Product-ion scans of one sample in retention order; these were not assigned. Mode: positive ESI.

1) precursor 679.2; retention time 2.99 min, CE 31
peak_mz	INTENSITY
235.2	43
236.3	8
263.1	35
334.2	7
449.1	13
488.5	8
543.4	6
558.1	13
564.0	100
578.3	12
600.7	29
601.5	19
604.9	12
606.7	12
609.4	24
613.7	40
638.3	14
655.8	19
657.7	7
668.0	11
668.8	22
670.3	7

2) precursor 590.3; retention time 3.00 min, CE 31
peak_mz	INTENSITY
217.2	14
245.2	31
416.1	9
480.9	13
518.3	6
524.5	12
528.3	8
529.3	52
531.5	8
545.0	7
546.2	6
553.3	7
556.1	86
556.7	100
563.1	15
563.8	6
568.5	6
570.9	6
576.6	29
577.4	24
581.0	39
581.6	25

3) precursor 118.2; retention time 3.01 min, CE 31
peak_mz	INTENSITY
72.1	100
100.0	1

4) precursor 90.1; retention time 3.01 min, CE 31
peak_mz	INTENSITY
57.1	4
58.0	1
59.6	3
61.0	16
62.0	71
72.0	100
73.2	2
90.2	3

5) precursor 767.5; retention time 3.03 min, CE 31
peak_mz	INTENSITY
512.2	18
520.9	32
556.5	16
561.6	13
570.2	28
570.9	17
606.0	14
644.9	59
663.5	21
670.2	19
674.2	30
681.7	39
687.5	25
694.7	13
699.3	13
701.6	11
727.7	17
736.6	45
739.9	11
752.6	14
755.5	100
756.6	38

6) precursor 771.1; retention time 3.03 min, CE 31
peak_mz	INTENSITY
395.9	2
452.6	5
600.1	5
608.4	13
609.4	4
649.7	5
684.1	6
687.6	5
693.1	15
693.7	32
695.1	3
699.5	4
707.4	4
716.3	2
717.2	32
720.0	5
720.9	7
724.2	11
725.3	4
725.9	11
726.6	100
746.1	8

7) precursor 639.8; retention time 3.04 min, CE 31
peak_mz	INTENSITY
484.0	39
506.9	11
511.5	19
512.3	17
520.7	34
521.4	41
536.1	13
539.6	17
552.9	22
559.3	23
561.6	27
562.8	14
566.9	41
570.5	100
571.4	18
595.3	36
596.0	16
597.2	21
606.1	32
614.8	44
623.2	27
627.7	33

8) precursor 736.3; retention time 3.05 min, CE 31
peak_mz	INTENSITY
377.2	49
431.1	25
448.2	23
459.1	14
476.1	23
547.2	17
568.7	100
605.4	27
606.1	12
610.9	13
611.7	12
662.3	15
678.2	14
679.3	60
680.3	13
682.2	14
683.0	74
711.3	12
717.0	15
717.7	77
722.9	16
723.5	13

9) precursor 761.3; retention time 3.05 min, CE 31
peak_mz	INTENSITY
377.3	10
460.1	11
478.2	18
549.6	9
559.2	30
560.2	11
562.7	10
568.7	59
577.3	21
605.6	12
606.4	11
611.2	13
630.2	13
648.3	12
660.3	11
679.4	38
706.8	18
710.8	25
711.4	100
717.5	60
747.9	18
748.6	16

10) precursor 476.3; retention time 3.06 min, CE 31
peak_mz	INTENSITY
459.2	100

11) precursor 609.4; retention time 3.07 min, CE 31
peak_mz	INTENSITY
201.1	7
377.2	4
426.9	4
459.0	4
478.2	9
495.3	5
532.2	6
538.3	13
538.9	5
559.1	13
559.7	4
560.4	7
566.0	12
568.8	100
570.5	4
577.1	21
578.2	8
590.5	4
594.8	14
595.5	14
598.7	10
599.6	40

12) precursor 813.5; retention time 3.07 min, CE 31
peak_mz	INTENSITY
389.9	5
537.6	4
600.1	4
649.6	6
664.2	3
684.1	4
687.5	3
693.1	17
693.7	37
717.2	28
720.0	4
720.9	4
726.4	100
758.6	3
766.3	10
767.0	9
778.4	15
779.4	6
790.9	20
791.6	23
792.7	3
798.3	3

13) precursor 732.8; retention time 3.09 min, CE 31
peak_mz	INTENSITY
377.2	54
430.5	10
431.2	15
448.2	17
458.5	8
459.4	12
476.2	28
530.3	9
547.1	19
558.1	11
564.0	100
600.8	21
606.6	14
655.7	10
656.6	9
662.3	10
674.8	61
679.3	76
707.7	16
712.1	8
712.8	72
719.2	17

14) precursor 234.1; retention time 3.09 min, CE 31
peak_mz	INTENSITY
217.1	100

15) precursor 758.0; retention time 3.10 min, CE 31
peak_mz	INTENSITY
377.2	20
460.1	19
478.2	34
559.1	49
560.2	20
564.0	100
577.3	35
601.1	21
607.0	16
630.4	23
648.3	16
655.8	15
674.5	53
675.3	18
703.6	32
707.6	95
708.3	86
712.6	52
713.2	26
732.0	16
744.2	19
744.8	31

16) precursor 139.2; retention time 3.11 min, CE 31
peak_mz	INTENSITY
69.2	1
83.1	6
93.0	6
93.8	1
95.2	7
97.2	1
102.1	1
107.0	8
110.1	8
111.1	37
112.2	2
120.2	3
121.1	100
122.1	2
125.2	1
139.2	45

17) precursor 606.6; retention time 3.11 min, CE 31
peak_mz	INTENSITY
201.2	11
446.9	10
450.6	11
478.2	15
492.2	18
506.3	12
532.6	13
534.4	8
535.0	25
555.3	9
559.2	17
563.6	100
564.3	76
566.9	8
577.2	35
578.2	11
587.3	8
589.3	8
591.6	35
592.4	10
594.8	57
595.9	48

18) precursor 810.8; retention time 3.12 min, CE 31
peak_mz	INTENSITY
742.7	62
743.7	55
744.4	35
747.8	41
748.9	33
755.9	38
760.9	53
761.7	74
762.6	34
767.0	40
783.8	64
784.9	68
785.6	67
789.0	46
789.9	36
791.4	58
792.3	38
795.2	35
796.6	73
797.7	61
798.6	100
799.5	43

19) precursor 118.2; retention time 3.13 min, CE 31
peak_mz	INTENSITY
72.1	100
100.0	1

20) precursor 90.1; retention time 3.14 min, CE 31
peak_mz	INTENSITY
57.1	4
58.2	4
60.2	6
61.1	15
62.0	65
72.1	100
73.0	3
90.3	2

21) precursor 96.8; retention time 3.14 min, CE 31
peak_mz	INTENSITY
55.2	37
56.1	2
67.2	9
68.1	1
69.1	85
79.2	100
97.0	12

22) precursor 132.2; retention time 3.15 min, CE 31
peak_mz	INTENSITY
86.1	100

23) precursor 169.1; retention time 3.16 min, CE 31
peak_mz	INTENSITY
107.1	1
123.1	2
137.0	2
141.2	4
150.1	61
151.1	100
152.1	1

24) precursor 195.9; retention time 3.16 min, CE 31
peak_mz	INTENSITY
89.2	1
133.1	1
137.1	1
149.1	2
150.3	1
151.0	2
154.2	2
164.0	100
167.0	2
168.2	2
177.1	6
178.1	5
179.1	1
181.9	1

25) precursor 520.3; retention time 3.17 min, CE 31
peak_mz	INTENSITY
309.1	1
415.3	1
459.2	1
485.2	1
503.2	100

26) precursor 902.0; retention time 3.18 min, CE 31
peak_mz	INTENSITY
520.7	5
605.7	7
663.5	6
717.3	6
738.8	5
754.2	5
763.3	7
798.6	5
813.8	5
816.5	5
822.3	6
823.0	7
842.8	6
843.6	9
849.7	6
852.3	100
853.3	21
855.5	7
873.3	5
877.5	7
878.6	12
888.6	6

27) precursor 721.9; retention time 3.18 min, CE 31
peak_mz	INTENSITY
511.9	10
520.9	47
522.0	10
556.4	18
561.3	17
562.1	27
568.7	20
570.2	50
571.0	32
596.8	14
597.5	11
606.0	49
611.3	11
612.9	13
617.2	41
641.9	26
660.3	31
663.6	30
679.5	100
680.4	11
711.4	34
712.3	13

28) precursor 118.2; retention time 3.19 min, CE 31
peak_mz	INTENSITY
72.1	100
100.0	1

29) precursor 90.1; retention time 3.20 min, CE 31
peak_mz	INTENSITY
57.1	8
58.1	3
59.2	2
60.9	17
61.9	86
72.1	100
73.1	2
90.2	6

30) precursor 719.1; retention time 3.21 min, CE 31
peak_mz	INTENSITY
512.1	20
521.0	72
548.0	15
561.8	40
563.8	31
570.5	100
597.1	22
601.3	15
606.1	52
606.9	17
609.2	27
613.6	48
634.0	13
638.5	38
655.9	40
663.2	27
663.8	15
674.5	82
675.1	55
706.9	58
707.6	20
708.2	21

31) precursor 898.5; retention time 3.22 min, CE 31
peak_mz	INTENSITY
563.5	5
570.5	5
663.4	6
712.5	6
749.9	9
755.9	6
763.4	7
794.1	10
811.8	8
813.8	11
818.1	13
836.2	10
845.3	100
846.2	29
851.1	5
852.3	5
859.6	7
864.1	8
877.3	10
878.5	14
885.1	7
887.4	5

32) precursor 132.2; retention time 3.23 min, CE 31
peak_mz	INTENSITY
86.1	100

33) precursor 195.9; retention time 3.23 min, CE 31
peak_mz	INTENSITY
89.2	1
133.2	1
149.1	2
150.2	1
151.1	3
153.1	1
154.2	2
163.9	100
167.1	1
168.1	1
177.1	5
178.1	7
179.1	2
181.8	1

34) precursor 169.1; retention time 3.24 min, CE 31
peak_mz	INTENSITY
123.2	2
137.1	3
141.1	5
150.1	75
151.1	100
152.1	2

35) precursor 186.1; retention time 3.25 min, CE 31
peak_mz	INTENSITY
110.1	83
111.1	14
123.1	23
125.1	7
126.2	13
138.1	4
139.1	16
140.2	35
141.1	9
143.1	8
149.1	10
151.1	17
153.0	7
154.0	13
156.4	5
157.1	14
158.0	11
159.1	4
167.1	89
168.3	67
169.1	100
170.0	17

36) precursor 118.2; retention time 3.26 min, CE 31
peak_mz	INTENSITY
72.1	100
100.1	1

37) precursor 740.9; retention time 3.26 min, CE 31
peak_mz	INTENSITY
435.2	15
515.3	28
516.4	7
548.2	20
610.0	7
619.0	29
624.1	42
633.0	58
651.3	10
659.6	19
660.6	30
668.4	57
669.0	43
673.6	100
677.3	55
678.4	16
682.4	72
683.0	46
687.4	23
688.4	6
723.0	17
732.0	10

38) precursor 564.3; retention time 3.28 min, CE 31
peak_mz	INTENSITY
177.1	1
265.1	1
309.1	2
353.2	2
441.2	1
459.3	2
503.4	1
529.2	1
547.2	100

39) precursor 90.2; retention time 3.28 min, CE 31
peak_mz	INTENSITY
57.2	3
58.2	1
59.8	2
60.9	3
61.8	75
62.5	3
72.1	100
73.0	6
76.2	1
90.2	2

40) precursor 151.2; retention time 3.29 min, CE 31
peak_mz	INTENSITY
107.1	5
109.1	1
123.1	100
124.1	18
133.1	1

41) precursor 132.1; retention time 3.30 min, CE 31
peak_mz	INTENSITY
86.2	100

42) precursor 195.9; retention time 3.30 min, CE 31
peak_mz	INTENSITY
89.1	1
151.0	3
154.2	2
163.9	100
167.0	2
177.1	4
178.1	4
179.1	2
181.7	1

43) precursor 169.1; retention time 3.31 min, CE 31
peak_mz	INTENSITY
107.2	1
109.1	1
113.1	1
123.2	3
137.0	7
140.2	1
141.1	9
150.2	79
151.1	100
152.2	1

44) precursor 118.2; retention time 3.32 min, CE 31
peak_mz	INTENSITY
72.2	100

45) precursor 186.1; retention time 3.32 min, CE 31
peak_mz	INTENSITY
110.1	82
111.2	12
112.2	6
123.2	21
126.2	12
138.0	7
139.1	32
140.1	40
141.1	12
143.0	8
149.2	5
150.3	5
151.1	14
153.2	6
154.1	9
155.1	5
157.1	16
158.2	8
167.1	97
168.3	64
169.1	100
170.1	21

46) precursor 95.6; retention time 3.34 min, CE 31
peak_mz	INTENSITY
67.1	100
68.3	13
95.3	17

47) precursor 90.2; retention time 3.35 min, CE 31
peak_mz	INTENSITY
57.3	3
58.4	4
60.5	5
61.5	49
62.2	39
72.1	100
73.2	4
90.1	6

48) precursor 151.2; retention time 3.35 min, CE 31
peak_mz	INTENSITY
89.1	1
93.2	4
95.2	1
104.2	1
107.1	62
109.2	12
122.1	8
123.1	100
124.2	11
130.1	1
131.1	8
132.1	13
133.1	17
134.2	1
151.2	1

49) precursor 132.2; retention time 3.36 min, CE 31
peak_mz	INTENSITY
86.2	100

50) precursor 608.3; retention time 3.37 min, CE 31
peak_mz	INTENSITY
221.1	1
265.1	1
309.0	2
353.1	2
397.3	3
441.2	1
485.2	1
503.3	2
547.2	2
573.3	1
591.2	100

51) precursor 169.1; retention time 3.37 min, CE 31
peak_mz	INTENSITY
107.2	1
109.2	2
123.2	3
137.0	9
141.2	6
150.1	81
151.1	100
152.1	2

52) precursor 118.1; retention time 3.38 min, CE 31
peak_mz	INTENSITY
72.1	100

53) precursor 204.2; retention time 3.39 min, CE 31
peak_mz	INTENSITY
132.2	1
158.1	73
169.0	1
186.0	100
187.0	2

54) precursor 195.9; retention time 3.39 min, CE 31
peak_mz	INTENSITY
89.1	1
133.2	1
137.1	1
149.2	1
150.1	1
151.1	3
153.1	1
154.1	2
163.9	100
167.0	2
168.1	1
177.1	5
178.1	7
179.0	3
181.9	1

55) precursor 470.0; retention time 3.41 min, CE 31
peak_mz	INTENSITY
316.8	19
396.1	100
397.2	46
398.3	18
399.3	12
405.1	18
406.9	11
410.0	11
423.2	37
424.2	12
425.3	50
426.2	30
427.1	20
428.9	18
440.6	14
441.2	13
442.2	13
451.2	85
452.1	63
453.2	24
454.2	20
460.8	25

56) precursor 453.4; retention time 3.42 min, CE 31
peak_mz	INTENSITY
209.2	11
210.2	3
226.2	6
227.3	1
336.3	6
337.3	2
343.4	1
417.2	2
435.4	100
436.4	29

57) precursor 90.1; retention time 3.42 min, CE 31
peak_mz	INTENSITY
57.2	1
58.2	1
59.2	2
60.8	9
61.9	100
62.6	3
72.1	100
90.2	7

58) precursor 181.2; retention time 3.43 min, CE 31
peak_mz	INTENSITY
133.1	50
134.1	100
135.1	35
136.2	4
161.0	2
162.0	3
163.1	1

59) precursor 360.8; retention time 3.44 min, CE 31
peak_mz	INTENSITY
165.1	14
221.2	12
297.4	10
298.2	19
300.3	18
302.1	10
311.2	17
312.3	54
313.3	100
314.2	76
316.3	29
317.0	74
328.2	19
329.6	13
331.1	11
332.1	11
340.2	11
341.2	23
342.2	94
343.2	57
346.3	12
351.4	16

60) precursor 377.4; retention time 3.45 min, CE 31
peak_mz	INTENSITY
134.2	39
135.1	19
136.2	23
151.1	17
242.0	24
243.1	36
268.1	40
269.4	28
312.4	26
313.2	21
314.2	18
316.3	25
329.2	23
330.1	33
331.2	47
332.2	73
333.3	46
334.3	41
347.2	18
358.1	51
359.1	78
360.1	100

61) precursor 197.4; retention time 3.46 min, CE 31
peak_mz	INTENSITY
70.0	1
124.1	100
135.2	3
138.1	2
141.2	2
142.0	1
150.2	1
151.2	3
152.2	6
163.1	2
164.2	4
165.2	5
166.2	6
167.1	1
168.2	5
169.2	3
170.1	3
178.2	2
179.1	14
180.1	14
181.2	6

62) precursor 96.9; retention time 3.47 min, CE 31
peak_mz	INTENSITY
55.2	9
69.1	100
79.2	92
80.4	18

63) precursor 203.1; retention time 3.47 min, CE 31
peak_mz	INTENSITY
70.2	4
102.3	2
111.9	2
115.0	4
124.1	2
126.2	7
131.1	4
142.0	11
143.0	4
144.1	58
156.0	29
157.0	9
158.1	11
159.1	100
160.2	20
168.1	4
170.7	9
174.1	6
175.0	3
184.2	20
185.1	40
186.0	12

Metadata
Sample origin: Rattus norvegicus
MS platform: Thermo Q Exactive Orbitrap
Method: positive mode, reversed phase C18-PFP
Material: brain tissue
This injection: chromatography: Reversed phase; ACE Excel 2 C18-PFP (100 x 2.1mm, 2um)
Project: Cocaine administration and withdrawal
Accession: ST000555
